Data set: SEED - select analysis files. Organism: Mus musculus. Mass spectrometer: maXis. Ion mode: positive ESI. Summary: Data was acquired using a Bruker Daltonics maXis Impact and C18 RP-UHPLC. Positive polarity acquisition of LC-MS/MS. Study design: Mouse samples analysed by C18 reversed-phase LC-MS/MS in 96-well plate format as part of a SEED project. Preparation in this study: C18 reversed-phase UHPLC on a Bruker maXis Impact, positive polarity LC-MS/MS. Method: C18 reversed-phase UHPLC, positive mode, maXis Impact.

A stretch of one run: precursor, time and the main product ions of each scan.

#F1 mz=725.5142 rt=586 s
[87.045,1.00],[725.510,0.51],[117.094,0.32],[203.131,0.20],[233.178,0.17],[496.344,0.16],[447.300,0.16],[186.129,0.15],[145.090,0.14],[621.431,0.12],[226.960,0.12],[409.280,0.12],[351.237,0.12],[429.293,0.12],[525.370,0.11],[81.034,0.11],[417.257,0.11],[505.347,0.10]

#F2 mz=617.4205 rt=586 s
[617.421,1.00],[540.017,0.29],[393.980,0.16],[558.029,0.15],[478.003,0.14],[87.047,0.12],[615.591,0.11],[594.426,0.10],[594.919,0.09],[289.955,0.07],[184.895,0.06]

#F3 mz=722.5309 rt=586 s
[87.046,1.00],[203.133,0.28],[117.094,0.22],[175.135,0.11],[261.173,0.11],[145.089,0.11],[157.126,0.10],[233.183,0.08],[200.130,0.08],[417.256,0.07],[720.511,0.07],[380.254,0.07],[81.034,0.06],[438.297,0.06],[359.210,0.06],[704.479,0.06],[229.150,0.06],[341.201,0.06]

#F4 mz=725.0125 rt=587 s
[87.046,1.00],[203.133,0.23],[200.127,0.14],[117.093,0.11],[145.090,0.10],[261.174,0.10],[175.137,0.10],[88.050,0.09],[359.213,0.08],[417.257,0.08],[233.182,0.06],[704.498,0.06],[475.304,0.06],[291.224,0.06],[341.199,0.05],[525.361,0.05],[319.212,0.05],[533.336,0.05]

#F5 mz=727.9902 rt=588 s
[727.991,1.00],[87.046,0.30],[725.515,0.17],[725.851,0.17],[726.184,0.12],[203.133,0.11],[725.164,0.10],[724.831,0.06],[704.484,0.06],[261.178,0.05],[341.204,0.04],[417.255,0.03],[117.095,0.03],[704.987,0.03],[707.466,0.03],[229.147,0.02],[319.221,0.02],[359.217,0.02]

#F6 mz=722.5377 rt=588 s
[87.046,1.00],[203.132,0.35],[117.094,0.29],[175.138,0.15],[261.177,0.13],[233.180,0.12],[200.124,0.12],[475.297,0.11],[704.488,0.11],[145.090,0.10],[341.203,0.09],[417.254,0.07],[429.294,0.07],[319.221,0.07],[157.128,0.05],[399.248,0.05],[533.335,0.05],[525.362,0.05]

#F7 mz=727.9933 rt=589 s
[727.992,1.00],[87.047,0.32],[725.849,0.18],[725.509,0.18],[724.835,0.10],[725.169,0.10],[726.184,0.08],[203.135,0.07],[704.488,0.05],[341.205,0.03],[200.126,0.03],[704.994,0.03],[145.090,0.03],[417.264,0.03],[81.033,0.02],[88.050,0.02],[475.300,0.02],[261.176,0.02]

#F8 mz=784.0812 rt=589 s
[117.093,1.00],[175.138,0.98],[157.107,0.45],[737.517,0.31],[621.445,0.28],[233.181,0.27],[291.224,0.26],[313.205,0.24]

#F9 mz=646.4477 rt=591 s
[646.445,1.00],[157.130,0.11],[308.915,0.06],[623.945,0.06],[623.449,0.05],[87.045,0.04],[226.964,0.04]

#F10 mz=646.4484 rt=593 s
[646.448,1.00],[157.129,0.08],[215.171,0.06],[623.442,0.06],[623.948,0.05],[99.083,0.03],[295.197,0.03],[371.251,0.03],[81.033,0.02]

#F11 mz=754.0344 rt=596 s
[87.047,1.00],[203.134,0.32],[145.090,0.14],[261.176,0.08],[754.041,0.08],[226.957,0.07],[229.147,0.07],[175.137,0.07],[233.179,0.06],[117.094,0.06],[734.015,0.06],[157.125,0.06],[115.079,0.05],[649.421,0.05],[733.515,0.05],[341.205,0.05],[200.129,0.05]

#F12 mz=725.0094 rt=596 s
[87.047,1.00],[203.133,0.60],[175.137,0.43],[380.258,0.26],[117.095,0.24],[679.472,0.22],[186.132,0.21],[438.300,0.21],[538.530,0.20],[261.177,0.19],[704.478,0.19],[409.282,0.19],[496.342,0.18],[389.258,0.18],[157.127,0.17],[467.322,0.16],[563.389,0.15],[621.432,0.15]

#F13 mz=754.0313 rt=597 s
[87.046,1.00],[203.134,0.28],[261.175,0.14],[175.138,0.10],[200.126,0.10],[117.094,0.10],[733.511,0.09],[145.089,0.08],[81.033,0.07],[319.214,0.07],[233.179,0.07],[157.125,0.06],[734.002,0.06],[88.049,0.06],[417.250,0.05],[533.340,0.05],[341.201,0.05],[591.381,0.04]

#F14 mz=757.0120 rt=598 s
[757.012,1.00],[87.046,0.30],[203.134,0.10],[200.127,0.07],[261.176,0.06],[145.089,0.05],[417.255,0.04],[117.093,0.03],[229.149,0.03],[733.510,0.03],[457.284,0.02],[319.217,0.02],[475.299,0.02],[734.010,0.02],[88.050,0.02],[418.261,0.02],[359.212,0.02],[81.035,0.02]

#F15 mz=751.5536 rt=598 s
[87.046,1.00],[203.132,0.23],[261.177,0.18],[117.094,0.14],[145.089,0.12],[200.125,0.09],[175.137,0.09],[725.856,0.08],[233.180,0.07],[81.033,0.07],[204.137,0.07],[417.252,0.07],[733.510,0.07],[591.389,0.06],[229.149,0.06],[749.495,0.05],[649.434,0.05],[475.295,0.05]

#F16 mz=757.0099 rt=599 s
[757.012,1.00],[87.046,0.26],[203.133,0.08],[733.510,0.04],[261.178,0.04],[145.089,0.04],[417.253,0.03],[734.010,0.03],[88.050,0.03],[649.420,0.03],[341.201,0.02],[200.126,0.02],[475.296,0.02],[457.289,0.02],[81.032,0.02],[707.462,0.02],[319.218,0.02],[533.341,0.02]

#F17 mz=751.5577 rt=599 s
[87.046,1.00],[203.134,0.33],[117.093,0.12],[261.177,0.11],[417.250,0.10],[233.181,0.10],[145.089,0.10],[200.129,0.10],[175.138,0.09],[319.219,0.09],[359.211,0.09],[88.048,0.08],[591.384,0.07],[226.957,0.06],[475.302,0.05],[733.507,0.05],[749.504,0.05],[533.334,0.05]

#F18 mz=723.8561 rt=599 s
[87.046,1.00],[117.095,0.50],[505.350,0.31],[175.140,0.31],[380.251,0.30],[389.261,0.28],[233.182,0.27],[145.089,0.27],[203.131,0.26],[447.308,0.24],[467.319,0.23],[409.276,0.22],[621.428,0.21],[157.125,0.21],[496.844,0.20],[157.107,0.19],[563.389,0.18],[258.172,0.17]

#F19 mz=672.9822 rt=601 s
[669.949,1.00],[669.451,0.95],[670.442,0.48],[157.126,0.39],[87.047,0.28],[652.467,0.21],[99.084,0.20],[117.093,0.19],[671.475,0.18],[115.080,0.15],[352.847,0.15],[652.954,0.14]

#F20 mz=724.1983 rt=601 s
[87.047,1.00],[117.094,0.52],[203.134,0.52],[679.478,0.45],[175.137,0.39],[438.297,0.35],[447.305,0.35],[409.272,0.31],[563.394,0.25],[525.358,0.24],[621.439,0.24],[722.620,0.22],[467.829,0.22],[115.080,0.22],[157.125,0.22],[233.179,0.20],[226.956,0.19],[380.252,0.19]

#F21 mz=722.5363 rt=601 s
[87.045,1.00],[117.094,1.00],[157.126,0.86],[525.360,0.82],[467.320,0.69],[175.136,0.67],[496.344,0.65],[203.133,0.64],[679.479,0.62],[233.179,0.60],[505.348,0.56],[554.385,0.55],[447.302,0.52],[563.389,0.49],[81.034,0.48],[390.266,0.47],[719.502,0.46],[331.218,0.46]

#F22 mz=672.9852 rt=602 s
[669.445,1.00],[669.948,0.87],[157.127,0.62],[670.446,0.49],[99.085,0.39],[670.947,0.26],[652.455,0.25],[87.046,0.21],[371.245,0.19],[117.093,0.18],[273.212,0.15],[215.171,0.15],[669.888,0.13],[640.425,0.12],[487.339,0.12]

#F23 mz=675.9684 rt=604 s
[675.966,1.00],[157.126,0.09],[87.046,0.08],[652.464,0.08],[200.958,0.06],[429.290,0.05],[371.247,0.05],[177.121,0.04],[411.288,0.04],[215.169,0.03],[226.961,0.03],[652.962,0.03]

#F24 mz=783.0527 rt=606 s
[87.046,1.00],[203.135,0.33],[261.179,0.17],[175.136,0.14],[200.126,0.14],[117.095,0.12],[233.180,0.10],[319.220,0.09],[780.539,0.09],[783.054,0.09],[157.129,0.09],[533.342,0.08],[226.958,0.08],[762.537,0.08],[763.041,0.07],[99.083,0.07],[229.147,0.06],[291.225,0.06]

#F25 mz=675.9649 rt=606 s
[675.967,1.00],[157.128,0.16],[652.973,0.06],[652.469,0.06],[216.925,0.06],[362.837,0.05]

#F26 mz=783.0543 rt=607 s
[87.047,1.00],[203.133,0.26],[117.094,0.12],[200.125,0.10],[261.177,0.09],[319.218,0.08],[175.138,0.08],[204.136,0.07],[763.031,0.07],[341.200,0.07],[233.182,0.07],[145.089,0.06],[229.152,0.06],[762.518,0.06],[417.261,0.06],[591.388,0.05],[81.033,0.05],[399.248,0.04]

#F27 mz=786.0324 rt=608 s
[786.033,1.00],[87.046,0.28],[203.134,0.09],[783.547,0.06],[200.126,0.05],[261.175,0.05],[417.256,0.04],[475.298,0.03],[341.199,0.03],[319.221,0.03],[145.090,0.03],[457.291,0.02],[117.094,0.02],[533.345,0.02],[762.537,0.02],[707.463,0.02],[783.049,0.02],[649.431,0.02]

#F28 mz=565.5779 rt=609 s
[310.318,1.00],[282.287,0.96],[226.957,0.38],[299.313,0.38],[158.969,0.23],[327.346,0.23],[311.322,0.21],[283.288,0.21],[309.335,0.17],[90.977,0.13],[281.299,0.13],[563.385,0.13],[565.579,0.12],[562.338,0.09],[300.312,0.07],[328.342,0.05],[175.038,0.04]

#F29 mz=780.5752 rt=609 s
[87.046,1.00],[203.132,0.36],[117.093,0.20],[200.126,0.18],[261.175,0.14],[319.219,0.13],[233.182,0.12],[145.088,0.10],[765.510,0.10],[99.084,0.09],[157.124,0.08],[341.200,0.06],[229.146,0.06],[475.303,0.06],[515.332,0.06],[533.336,0.06],[762.528,0.05],[649.428,0.05]

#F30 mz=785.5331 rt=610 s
[785.531,1.00],[87.046,0.21],[203.132,0.08],[200.126,0.03],[783.555,0.03],[341.200,0.03],[591.384,0.03],[261.176,0.03],[475.298,0.02],[417.254,0.02],[762.528,0.02],[145.089,0.02],[258.167,0.02],[783.200,0.02],[707.464,0.02],[649.429,0.02],[783.890,0.02],[319.219,0.01]

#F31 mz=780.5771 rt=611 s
[87.046,1.00],[203.134,0.28],[355.078,0.20],[117.095,0.20],[356.075,0.18],[175.139,0.15],[145.090,0.13],[300.069,0.12],[299.072,0.12],[357.075,0.12],[359.031,0.11],[430.098,0.11],[223.070,0.10],[372.112,0.10],[167.059,0.10],[261.175,0.10],[371.108,0.10],[360.034,0.09]

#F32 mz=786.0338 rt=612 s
[786.033,1.00],[87.046,0.29],[203.132,0.09],[783.550,0.06],[200.125,0.05],[762.527,0.04],[145.091,0.04],[261.174,0.04],[784.206,0.04],[88.051,0.03],[341.201,0.03],[763.029,0.03],[765.526,0.03],[175.138,0.03],[417.259,0.02],[783.894,0.02],[81.034,0.02],[783.196,0.02]

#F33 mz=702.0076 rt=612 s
[698.970,1.00],[698.468,0.97],[157.125,0.87],[226.958,0.77],[699.471,0.74],[99.081,0.24],[158.130,0.17],[215.169,0.15],[175.136,0.15],[487.341,0.15],[117.092,0.14],[681.987,0.13],[90.979,0.13],[675.957,0.13],[699.981,0.13],[216.931,0.12],[353.238,0.11],[699.409,0.11]

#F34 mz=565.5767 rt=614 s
[282.286,1.00],[310.318,0.79],[226.956,0.33],[327.344,0.26],[299.312,0.25],[281.305,0.25],[311.322,0.21],[309.333,0.18],[158.968,0.16],[283.290,0.16],[562.340,0.10],[90.981,0.09],[300.315,0.09],[563.381,0.08],[565.584,0.07],[328.343,0.05],[282.227,0.04]

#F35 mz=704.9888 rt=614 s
[704.985,1.00],[157.126,0.18],[226.956,0.17],[429.290,0.06],[184.080,0.06],[681.492,0.05],[175.138,0.05],[235.163,0.04],[682.477,0.04],[215.169,0.04],[294.947,0.04],[681.981,0.04],[487.343,0.03],[115.080,0.03]

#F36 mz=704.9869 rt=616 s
[704.987,1.00],[226.957,0.13],[157.126,0.13],[681.485,0.04],[90.978,0.04],[430.931,0.04],[371.248,0.04],[177.120,0.03],[158.971,0.03],[215.168,0.03],[702.006,0.03],[682.006,0.03]

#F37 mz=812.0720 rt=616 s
[87.046,1.00],[203.135,0.50],[117.095,0.21],[261.176,0.18],[200.127,0.17],[175.137,0.16],[157.126,0.09],[791.547,0.09],[475.297,0.08],[765.507,0.08],[145.090,0.08],[341.205,0.08],[233.180,0.08],[399.239,0.07],[812.073,0.06],[319.218,0.05],[99.082,0.05],[258.169,0.05]

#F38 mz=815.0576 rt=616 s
[815.054,1.00],[87.046,0.31],[203.134,0.09],[261.177,0.07],[200.125,0.06],[229.145,0.04],[812.081,0.04],[812.582,0.03],[117.094,0.03],[319.221,0.03],[341.206,0.03],[417.252,0.03],[792.057,0.03],[145.090,0.02],[591.385,0.02],[786.037,0.02],[216.927,0.02],[475.289,0.02]

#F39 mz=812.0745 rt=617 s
[87.046,1.00],[203.132,0.38],[117.093,0.17],[200.128,0.11],[261.178,0.11],[145.089,0.09],[233.183,0.08],[812.081,0.08],[319.217,0.07],[533.337,0.07],[229.149,0.07],[417.257,0.06],[175.133,0.06],[475.292,0.06],[81.033,0.06],[287.193,0.05],[99.084,0.05],[341.198,0.05]

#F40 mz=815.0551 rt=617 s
[815.055,1.00],[87.046,0.26],[203.133,0.08],[200.126,0.06],[145.087,0.04],[812.569,0.04],[261.174,0.03],[812.075,0.03],[229.149,0.03],[258.170,0.03],[813.077,0.02],[99.084,0.02],[533.341,0.02],[791.549,0.02],[399.240,0.02],[175.135,0.02],[475.301,0.02],[157.125,0.02]

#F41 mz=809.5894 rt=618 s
[87.047,1.00],[203.133,0.30],[261.176,0.21],[117.094,0.20],[145.091,0.18],[200.125,0.12],[233.180,0.10],[341.199,0.09],[229.149,0.09],[157.126,0.08],[807.551,0.07],[475.296,0.07],[204.135,0.07],[417.251,0.06],[319.222,0.06],[175.137,0.06],[226.954,0.05],[707.466,0.05]

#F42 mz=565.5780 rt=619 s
[282.287,1.00],[310.318,0.87],[226.958,0.32],[299.314,0.32],[327.345,0.26],[311.321,0.24],[283.289,0.18],[158.968,0.17],[281.301,0.12],[309.335,0.10],[563.383,0.09],[562.340,0.09],[328.346,0.08],[565.576,0.08],[300.314,0.08],[563.343,0.05]

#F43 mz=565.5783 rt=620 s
[282.286,1.00],[310.318,0.83],[226.956,0.32],[158.968,0.32],[327.344,0.29],[299.313,0.24],[563.388,0.16],[283.290,0.14],[309.333,0.13],[90.979,0.13],[311.319,0.12],[281.305,0.11],[565.580,0.10],[562.347,0.10],[328.350,0.06],[563.344,0.05],[312.320,0.05],[300.323,0.05]

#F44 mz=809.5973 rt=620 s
[87.046,1.00],[203.134,0.45],[117.094,0.24],[145.089,0.20],[200.127,0.19],[261.178,0.13],[417.255,0.13],[233.182,0.13],[533.344,0.11],[175.139,0.10],[157.126,0.09],[765.511,0.08],[319.216,0.08],[592.382,0.07],[649.426,0.07],[791.560,0.07],[515.329,0.07],[707.465,0.07]

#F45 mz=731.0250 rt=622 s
[727.990,1.00],[727.485,0.90],[728.494,0.51],[157.126,0.48],[728.999,0.36],[226.957,0.25],[99.083,0.22],[87.047,0.18],[215.173,0.18],[158.968,0.16],[698.463,0.16],[117.095,0.13],[710.519,0.12],[711.013,0.11],[252.881,0.11],[711.494,0.11],[295.197,0.10],[115.083,0.10]

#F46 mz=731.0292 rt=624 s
[727.492,1.00],[727.990,0.90],[157.127,0.80],[728.501,0.35],[117.095,0.23],[226.958,0.22],[728.990,0.19],[710.504,0.18],[215.169,0.17],[99.083,0.16],[729.487,0.16],[115.077,0.13],[203.131,0.13],[206.146,0.12],[233.180,0.09],[429.289,0.09],[158.967,0.09]

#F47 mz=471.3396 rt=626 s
[471.338,1.00],[469.330,0.08],[184.895,0.05]

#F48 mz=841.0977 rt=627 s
[87.046,1.00],[203.133,0.29],[261.176,0.22],[117.093,0.21],[145.090,0.20],[226.957,0.17],[200.126,0.14],[841.096,0.10],[229.146,0.10],[233.182,0.08],[157.126,0.08],[175.137,0.08],[319.223,0.06],[417.255,0.06],[115.077,0.06],[399.245,0.05],[99.083,0.05],[475.300,0.05]

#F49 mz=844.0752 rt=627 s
[844.075,1.00],[87.046,0.22],[203.132,0.10],[841.595,0.07],[200.126,0.07],[261.173,0.04],[842.262,0.04],[841.093,0.03],[841.937,0.03],[475.297,0.02],[842.092,0.02],[81.033,0.02],[145.090,0.02],[258.168,0.02],[88.050,0.02],[226.954,0.02],[417.256,0.02],[814.548,0.02]

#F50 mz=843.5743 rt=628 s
[843.574,1.00],[87.046,0.30],[203.132,0.11],[200.127,0.08],[841.598,0.06],[841.098,0.04],[261.173,0.03],[145.089,0.03],[533.343,0.03],[341.198,0.02],[117.093,0.02],[319.219,0.02],[841.931,0.02],[229.148,0.02],[417.257,0.02],[515.329,0.02],[475.296,0.02],[88.049,0.02]

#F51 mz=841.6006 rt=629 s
[87.046,1.00],[203.133,0.36],[200.129,0.23],[261.174,0.22],[117.092,0.19],[175.137,0.17],[841.594,0.17],[226.958,0.12],[229.148,0.12],[157.125,0.11],[823.559,0.10],[399.241,0.10],[145.088,0.09],[341.202,0.08],[417.260,0.07],[319.220,0.07],[707.476,0.07],[233.180,0.06]

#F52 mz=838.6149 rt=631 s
[87.046,1.00],[203.132,0.25],[117.094,0.23],[200.126,0.17],[233.178,0.15],[175.135,0.15],[226.958,0.14],[261.173,0.14],[145.089,0.13],[417.257,0.10],[258.169,0.08],[99.083,0.07],[81.033,0.07],[649.440,0.07],[319.220,0.07],[341.198,0.06],[475.293,0.06],[533.339,0.06]

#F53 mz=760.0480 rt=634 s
[757.010,1.00],[756.509,0.82],[757.511,0.68],[157.126,0.55],[758.014,0.30],[226.955,0.24],[215.169,0.20],[216.926,0.18],[115.076,0.17],[99.082,0.15],[177.126,0.12],[352.906,0.11],[429.288,0.10],[158.967,0.10],[206.140,0.09],[273.210,0.08],[117.094,0.08],[158.126,0.08]

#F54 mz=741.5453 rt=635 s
[87.045,1.00],[467.322,0.70],[203.132,0.65],[621.430,0.58],[117.093,0.55],[200.126,0.46],[496.342,0.46],[447.298,0.38],[496.838,0.38],[233.184,0.36],[157.126,0.35],[505.346,0.31],[409.774,0.31],[525.369,0.30],[737.522,0.30],[429.284,0.27],[438.295,0.26],[351.229,0.26]

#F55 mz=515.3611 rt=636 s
[515.364,1.00],[158.967,0.11],[107.967,0.11],[175.037,0.09],[184.893,0.08],[469.326,0.07],[226.956,0.05]

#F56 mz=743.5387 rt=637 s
[87.046,1.00],[200.126,0.57],[117.094,0.57],[157.125,0.53],[389.260,0.43],[505.343,0.40],[175.137,0.39],[621.436,0.36],[467.321,0.32],[438.298,0.31],[226.958,0.29],[233.180,0.28],[737.517,0.27],[525.364,0.26],[380.254,0.26],[447.305,0.26],[99.082,0.26],[496.344,0.24]

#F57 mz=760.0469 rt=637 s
[757.009,1.00],[756.509,0.75],[157.126,0.49],[757.515,0.45],[226.957,0.35],[758.014,0.19],[216.924,0.18],[177.121,0.14],[352.910,0.14],[739.529,0.13],[117.096,0.12],[175.137,0.11],[158.968,0.11],[273.212,0.09],[215.168,0.08],[727.489,0.08],[99.083,0.07],[81.031,0.07]

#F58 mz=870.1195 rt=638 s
[87.046,1.00],[203.131,0.38],[200.125,0.22],[117.093,0.17],[261.176,0.15],[145.090,0.15],[287.193,0.12],[870.115,0.10],[233.179,0.10],[226.956,0.09],[175.136,0.09],[417.254,0.09],[319.218,0.08],[115.075,0.08],[229.147,0.07],[457.281,0.07],[533.338,0.06],[291.224,0.06]

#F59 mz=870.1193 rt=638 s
[87.046,1.00],[203.132,0.38],[200.126,0.22],[870.111,0.19],[261.178,0.17],[117.095,0.17],[226.955,0.15],[417.257,0.14],[145.089,0.12],[175.136,0.11],[233.182,0.10],[88.048,0.09],[341.201,0.09],[229.147,0.08],[319.214,0.08],[399.242,0.07],[591.383,0.07],[157.124,0.06]

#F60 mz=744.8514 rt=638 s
[744.853,1.00],[87.045,0.16],[117.094,0.12],[409.276,0.12],[467.321,0.10],[438.303,0.10],[380.252,0.09],[157.125,0.09],[203.132,0.08],[447.299,0.08],[621.426,0.08],[525.363,0.08],[554.380,0.07],[467.814,0.07],[186.128,0.07],[679.473,0.07],[200.125,0.07],[145.091,0.06]

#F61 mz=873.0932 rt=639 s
[873.098,1.00],[87.047,0.28],[203.133,0.12],[200.126,0.08],[870.118,0.06],[226.957,0.04],[870.616,0.04],[117.093,0.04],[145.089,0.04],[261.175,0.03],[229.147,0.03],[871.121,0.03],[417.253,0.03],[475.304,0.02],[319.216,0.02],[255.160,0.02],[88.050,0.02],[649.424,0.02]

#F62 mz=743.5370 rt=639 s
[87.047,1.00],[447.298,0.31],[117.093,0.29],[505.341,0.29],[737.518,0.26],[175.136,0.25],[186.128,0.25],[203.131,0.23],[467.322,0.22],[157.127,0.21],[409.272,0.21],[233.181,0.20],[563.386,0.19],[679.465,0.18],[496.340,0.17],[216.929,0.17],[226.958,0.16],[438.293,0.16]

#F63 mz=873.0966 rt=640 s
[873.096,1.00],[87.046,0.23],[203.133,0.09],[200.127,0.04],[870.620,0.04],[870.107,0.04],[226.955,0.04],[261.177,0.03],[871.118,0.03],[145.088,0.03],[475.302,0.02],[229.149,0.02],[399.240,0.02],[81.032,0.02],[341.199,0.02],[417.255,0.02],[765.513,0.02],[88.049,0.02]

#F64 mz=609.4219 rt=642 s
[609.425,1.00],[200.956,0.17],[117.092,0.08],[606.429,0.08],[175.139,0.08],[389.258,0.07],[87.046,0.07],[447.306,0.07],[216.926,0.06],[158.967,0.06],[505.346,0.06]

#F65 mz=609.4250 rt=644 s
[609.425,1.00],[200.955,0.21],[505.344,0.09],[226.958,0.08],[467.325,0.07],[606.418,0.07],[158.970,0.07],[447.294,0.06],[117.092,0.06],[270.978,0.06],[233.178,0.05],[310.317,0.05],[389.253,0.05],[175.133,0.05],[216.924,0.05]

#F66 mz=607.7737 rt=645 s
[605.399,1.00],[200.956,0.81],[87.046,0.81],[447.301,0.68],[604.429,0.62],[158.968,0.60],[226.955,0.46],[605.444,0.43],[216.928,0.40],[389.263,0.37],[218.923,0.35],[525.361,0.35],[90.978,0.33],[390.265,0.32],[505.343,0.31]

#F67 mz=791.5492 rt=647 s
[791.545,1.00],[226.957,0.15],[157.126,0.12],[87.047,0.05],[215.169,0.05],[216.926,0.04],[789.067,0.04],[158.967,0.03],[756.510,0.03],[788.552,0.03],[99.081,0.03],[768.546,0.03],[81.032,0.03],[218.923,0.03],[235.169,0.03],[157.105,0.03],[371.246,0.03],[789.569,0.02]

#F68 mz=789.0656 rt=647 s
[786.030,1.00],[785.529,0.89],[157.126,0.67],[786.537,0.58],[226.956,0.34],[216.925,0.23],[87.047,0.19],[789.057,0.14],[787.032,0.13],[215.169,0.13],[99.081,0.13],[158.131,0.12],[206.142,0.11],[159.132,0.11],[745.526,0.10],[769.067,0.10],[429.288,0.10],[745.181,0.10]

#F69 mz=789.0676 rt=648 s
[786.032,1.00],[785.527,0.67],[226.956,0.62],[157.126,0.51],[786.538,0.35],[787.043,0.20],[158.966,0.15],[787.553,0.14],[216.927,0.14],[769.043,0.12],[99.083,0.11],[117.091,0.11],[215.166,0.11],[158.134,0.10],[177.125,0.10],[175.139,0.10],[745.533,0.09],[101.098,0.09]

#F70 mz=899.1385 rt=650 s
[87.045,1.00],[203.132,0.67],[200.125,0.33],[117.093,0.31],[899.137,0.30],[175.136,0.20],[261.177,0.18],[226.957,0.18],[145.089,0.15],[99.083,0.15],[258.172,0.13],[417.257,0.12],[233.182,0.11],[216.930,0.11],[341.199,0.10],[229.148,0.09],[823.558,0.09],[319.222,0.08]

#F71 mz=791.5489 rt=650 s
[791.547,1.00],[157.126,0.16],[226.957,0.14],[216.927,0.09],[177.124,0.08],[87.046,0.07],[215.166,0.06],[352.902,0.06],[117.097,0.05],[243.944,0.05],[757.014,0.05],[744.844,0.04],[389.258,0.04]

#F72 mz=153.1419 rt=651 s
[153.142,1.00],[96.082,0.14],[98.087,0.05],[69.069,0.04],[125.108,0.04],[111.096,0.04],[137.110,0.04]

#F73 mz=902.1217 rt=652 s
[902.114,1.00],[87.045,0.22],[899.634,0.07],[200.124,0.07],[203.130,0.06],[226.956,0.05],[145.089,0.04],[899.133,0.04],[261.174,0.04],[900.132,0.03],[81.033,0.03],[117.093,0.03],[319.218,0.03],[359.211,0.02],[157.127,0.02],[475.294,0.02],[229.150,0.02],[707.467,0.02]

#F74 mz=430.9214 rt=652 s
[158.968,1.00],[90.978,0.65],[226.957,0.57],[429.290,0.32],[428.314,0.18]
